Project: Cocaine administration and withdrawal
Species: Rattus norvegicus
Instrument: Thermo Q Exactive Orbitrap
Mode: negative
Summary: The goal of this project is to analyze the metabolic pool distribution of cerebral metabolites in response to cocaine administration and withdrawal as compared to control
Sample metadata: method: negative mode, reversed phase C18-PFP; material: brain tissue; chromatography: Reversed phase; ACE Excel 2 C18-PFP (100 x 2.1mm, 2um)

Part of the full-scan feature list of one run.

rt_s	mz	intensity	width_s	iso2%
304	561.4	6.6e3	3	-
304	622.3	6.2e3	3	-
304	950.4	6.2e3	6	-
304	782.3	5.9e3	5	-
304	350.4	5.9e3	7	-
304	864.3	5.9e3	6	-
304	525.3	5.9e3	9	-
304	291.2	2.4e4	3	-
304	239.2	1.9e4	2	-
304	205.2	9.3e3	2	-
304	413.2	8.3e3	6	-
304	337.3	7.3e3	6	-
304	356.3	7.0e3	7	-
304	630.5	6.6e3	4	-
304	806.8	6.4e3	3	-
304	474.2	6.3e3	5	-
305	185.1	3.4e4	2	-
305	385.3	1.6e4	2	-
305	524.7	1.6e4	2	-
305	361.1	1.4e4	2	-
305	383.0	1.4e4	2	-
305	924.4	1.3e4	4	-
305	466.5	8.9e3	5	-
305	233.2	8.2e3	7	-
305	436.8	7.9e3	5	-
305	938.1	7.1e3	3	-
305	149.1	6.8e3	3	-
305	370.6	6.8e3	7	-
305	696.3	5.5e3	3	-
305	517.2	1.7e4	3	-
305	184.1	1.5e4	15	-
305	633.2	1.1e4	2	-
305	939.2	9.1e3	6	-
305	858.0	7.3e3	6	-
305	810.8	7.1e3	5	-
305	484.6	7.1e3	6	-
306	209.2	1.9e4	3	-
306	479.4	1.7e4	2	-
306	412.3	9.6e3	2	-
306	828.2	7.0e3	3	-
306	909.6	6.6e3	3	-
306	454.5	5.9e3	5	-
306	265.2	3.5e4	2	-
306	498.4	1.4e4	4	-
306	167.0	1.3e4	14	-
306	245.3	1.0e4	2	-
306	367.4	9.9e3	2	-
306	264.4	9.5e3	5	-
306	499.4	8.8e3	7	-
306	956.5	8.5e3	7	-
306	500.5	8.1e3	4	-
306	833.8	7.7e3	2	-
306	724.5	7.4e3	4	-
306	808.7	7.0e3	6	-
306	967.2	6.5e3	5	-
306	928.6	6.0e3	6	-
306	452.4	5.5e3	6	-
306	617.3	5.3e3	10	-
306	430.3	1.7e4	2	-
306	914.7	6.2e3	3	-
307	315.3	2.9e4	3	-
307	301.0	2.5e4	3	-
307	463.2	2.3e4	2	-
307	421.2	1.5e4	4	-
307	294.3	1.3e4	3	-
307	410.3	7.3e3	5	-
307	526.4	6.1e3	3	-
307	848.0	5.9e3	3	-
307	411.3	5.8e3	8	-
307	723.5	5.4e3	5	-
307	920.3	5.4e3	8	-
307	335.2	1.1e4	3	-
307	287.1	9.9e3	4	-
307	487.3	7.3e3	3	-
307	612.3	6.6e3	11	-
307	360.9	6.2e3	2	-
307	896.9	5.7e3	5	-
307	425.4	5.3e3	3	-
308	329.3	2.0e4	3	-
308	288.1	1.5e4	2	-
308	393.2	9.5e3	8	-
308	703.2	8.9e3	2	-
308	810.3	8.3e3	2	-
308	432.3	8.0e3	6	-
308	754.1	6.4e3	4	-
308	725.2	6.1e3	3	-
308	444.0	5.9e3	4	-
308	521.4	5.8e3	5	-
308	290.2	3.4e4	1	-
308	337.1	2.7e4	3	-
308	679.3	2.3e4	4	-
308	701.2	2.0e4	2	-
308	493.2	1.3e4	5	-
308	722.5	1.2e4	3	-
308	784.9	1.1e4	2	-
308	355.3	9.7e3	5	-
308	362.2	9.3e3	5	-
308	418.3	7.7e3	2	-
308	978.3	7.1e3	4	-
308	564.5	6.4e3	8	-
